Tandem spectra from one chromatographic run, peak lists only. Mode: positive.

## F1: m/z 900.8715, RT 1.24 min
large [>15%] at m/z 163.1079 / 324.1767 / 337.1396 / 819.3428.
small [<15%] at m/z 193.0963 / 307.1496 / 450.2072 / 496.1747.

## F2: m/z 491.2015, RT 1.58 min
large [>15%] at m/z 160.0426 / 162.0762 / 176.0710 / 289.1401 / 491.2021.
small [<15%] at m/z 114.0372 / 144.0658 / 163.1077 / 217.0640 / 220.0429 / 271.1287 / 307.1502 / 335.1062 / 411.6844.

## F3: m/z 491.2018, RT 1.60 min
large [>15%] at m/z 114.0371 / 160.0426 / 162.0760 / 176.0706 / 289.1394 / 307.1508 / 491.2021.
small [<15%] at m/z 144.0654 / 163.1079 / 217.0641 / 220.0426 / 271.1290 / 335.1066 / 411.6845.

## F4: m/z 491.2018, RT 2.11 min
large [>15%] at m/z 114.0369 / 160.0423 / 162.0760 / 176.0703 / 289.1391 / 491.2011.
small [<15%] at m/z 144.0648 / 217.0639 / 220.0426 / 271.1286 / 307.1497 / 335.1053 / 411.6826 / 482.1960.

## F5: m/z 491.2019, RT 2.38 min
large [>15%] at m/z 160.0425 / 162.0758 / 176.0704 / 217.0638 / 289.1391 / 491.2015.
small [<15%] at m/z 114.0370 / 144.0659 / 187.1080 / 307.1503 / 325.1589 / 335.1061 / 411.6839 / 482.1944.

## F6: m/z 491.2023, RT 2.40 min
large [>15%] at m/z 114.0369 / 160.0425 / 162.0758 / 176.0704 / 289.1393 / 307.1504 / 491.2013.
small [<15%] at m/z 144.0653 / 187.1073 / 217.0642 / 220.0430 / 335.1067 / 411.6852 / 482.1976.

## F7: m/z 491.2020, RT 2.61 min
large [>15%] at m/z 114.0371 / 160.0425 / 162.0761 / 176.0706 / 289.1397 / 307.1504 / 491.2025.
small [<15%] at m/z 144.0655 / 193.0976 / 217.0638 / 271.1288 / 335.1074 / 411.6851 / 482.1960.

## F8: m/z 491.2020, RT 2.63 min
large [>15%] at m/z 114.0372 / 160.0425 / 162.0760 / 176.0704 / 289.1401 / 491.2018.
small [<15%] at m/z 144.0648 / 193.0969 / 217.0638 / 307.1500 / 335.1054 / 349.1605 / 411.6848 / 482.1970.

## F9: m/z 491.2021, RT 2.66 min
large [>15%] at m/z 114.0370 / 160.0425 / 162.0758 / 176.0703 / 289.1394 / 491.2013.
small [<15%] at m/z 144.0654 / 217.0644 / 220.0429 / 271.1286 / 307.1506 / 335.1057 / 411.6843 / 482.1967.

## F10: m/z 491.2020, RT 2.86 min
large [>15%] at m/z 114.0371 / 160.0425 / 162.0760 / 176.0704 / 289.1386 / 491.2016.
small [<15%] at m/z 144.0657 / 187.1075 / 217.0637 / 307.1505 / 325.1605 / 335.1071 / 411.6845 / 482.1947.

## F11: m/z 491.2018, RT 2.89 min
large [>15%] at m/z 114.0372 / 160.0424 / 162.0758 / 176.0706 / 289.1396 / 491.2017.
small [<15%] at m/z 144.0653 / 202.0314 / 217.0636 / 307.1504 / 325.1606 / 335.1055 / 411.6833 / 482.1948.

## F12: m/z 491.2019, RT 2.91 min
large [>15%] at m/z 114.0369 / 160.0424 / 162.0761 / 176.0703 / 289.1400 / 491.2011.
small [<15%] at m/z 144.0654 / 187.1084 / 217.0645 / 271.1282 / 307.1497 / 335.1054 / 411.6836 / 482.1949.

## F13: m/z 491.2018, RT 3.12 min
large [>15%] at m/z 160.0428 / 162.0760 / 176.0707 / 217.0640 / 289.1400 / 491.2022.
small [<15%] at m/z 114.0370 / 144.0651 / 148.0757 / 193.0978 / 220.0423 / 307.1503 / 335.1059 / 411.6837.

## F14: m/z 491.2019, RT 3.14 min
large [>15%] at m/z 114.0372 / 160.0426 / 162.0759 / 176.0710 / 289.1399 / 491.2018.
small [<15%] at m/z 97.0286 / 144.0662 / 217.0639 / 307.1501 / 325.1606 / 335.1054 / 411.6832 / 482.1964.

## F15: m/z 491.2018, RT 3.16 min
large [>15%] at m/z 114.0367 / 160.0424 / 162.0754 / 176.0705 / 289.1395 / 491.2003.
small [<15%] at m/z 85.0277 / 144.0658 / 187.1080 / 217.0642 / 335.1057 / 402.6764 / 411.6855 / 482.1957.

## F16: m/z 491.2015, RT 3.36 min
large [>15%] at m/z 160.0428 / 162.0765 / 176.0704 / 217.0650 / 289.1387 / 491.2011.
small [<15%] at m/z 114.0373 / 144.0652 / 193.0977 / 307.1498 / 335.1050 / 411.6835 / 482.1992.

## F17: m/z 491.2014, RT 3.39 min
large [>15%] at m/z 114.0369 / 160.0426 / 162.0758 / 176.0706 / 217.0642 / 289.1397 / 491.2016.
small [<15%] at m/z 91.0541 / 144.0657 / 187.1068 / 307.1504 / 335.1074 / 411.6858.

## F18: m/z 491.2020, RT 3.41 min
large [>15%] at m/z 114.0369 / 160.0426 / 162.0755 / 176.0709 / 217.0639 / 491.2021.
small [<15%] at m/z 91.0544 / 144.0652 / 289.1399 / 307.1501 / 335.1049 / 411.6834 / 482.1941.

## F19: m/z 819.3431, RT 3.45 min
large [>15%] at m/z 160.0430 / 162.0764 / 163.1079 / 176.0707 / 193.0966 / 289.1406 / 335.1061 / 819.3432.
small [<15%] at m/z 126.0543 / 144.0651 / 217.0647 / 271.1287 / 307.1507 / 337.1389.

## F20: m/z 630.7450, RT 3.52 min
large [>15%] at m/z 295.0938 / 442.1462.
small [<15%] at m/z 160.0428 / 163.1078 / 335.1054.

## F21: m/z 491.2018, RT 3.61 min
large [>15%] at m/z 160.0428 / 176.0706 / 289.1397 / 491.2030.
small [<15%] at m/z 91.0542 / 114.0372 / 144.0663 / 162.0759 / 217.0650 / 411.6843.

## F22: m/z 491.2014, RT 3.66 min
large [>15%] at m/z 114.0373 / 160.0423 / 162.0756 / 176.0701 / 491.2022.
small [<15%] at m/z 144.0657 / 217.0631 / 289.1402 / 411.6832 / 482.1945.

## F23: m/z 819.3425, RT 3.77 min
large [>15%] at m/z 162.0762 / 163.1075 / 176.0704 / 193.0969 / 289.1396 / 335.1059 / 819.3421.
small [<15%] at m/z 126.0542 / 144.0665 / 217.0642 / 307.1479 / 337.1394.

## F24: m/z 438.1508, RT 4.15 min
large [>15%] at m/z 106.9983 / 159.0916.
small [<15%] at m/z 73.0103 / 160.0950 / 213.1386 / 257.1291 / 438.1512.

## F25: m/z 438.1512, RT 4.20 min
large [>15%] at m/z 106.9983 / 159.0914 / 438.1514.
small [<15%] at m/z 257.1283.

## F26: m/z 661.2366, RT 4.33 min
large [>15%] at m/z 174.0582 / 309.1266 / 353.1166.
small [<15%] at m/z 106.9987 / 128.0529 / 136.0755 / 160.0429 / 177.1021 / 217.0644 / 263.1217.

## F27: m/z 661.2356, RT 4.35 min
large [>15%] at m/z 174.0581 / 309.1267 / 353.1165.
small [<15%] at m/z 106.9983 / 128.0528 / 146.0632 / 160.0423 / 177.1019 / 189.0692 / 217.0658 / 263.1207 / 456.1613.

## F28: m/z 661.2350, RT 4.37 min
large [>15%] at m/z 174.0582 / 309.1263 / 353.1164.
small [<15%] at m/z 106.9986 / 128.0528 / 160.0423 / 177.1028 / 189.0695 / 217.0641 / 231.1503 / 263.1207 / 456.1620.

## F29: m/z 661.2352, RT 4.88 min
large [>15%] at m/z 174.0582 / 309.1270 / 310.1301 / 353.1166.
small [<15%] at m/z 128.0528 / 136.0756 / 160.0426 / 177.1023 / 263.1212.

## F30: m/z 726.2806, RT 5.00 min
large [>15%] at m/z 116.0703 / 160.0423 / 174.0578 / 253.1313 / 309.1266 / 353.1162 / 375.0981.
small [<15%] at m/z 177.1016 / 217.0647 / 331.1089 / 376.1031.

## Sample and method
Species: Mus musculus
MS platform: impact II
Preparation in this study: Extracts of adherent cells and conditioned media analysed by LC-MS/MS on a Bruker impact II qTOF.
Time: 24 h post exposure
Material: conditioned medium
Strain: RAW264.7
Treatment: unexposed control
Dataset: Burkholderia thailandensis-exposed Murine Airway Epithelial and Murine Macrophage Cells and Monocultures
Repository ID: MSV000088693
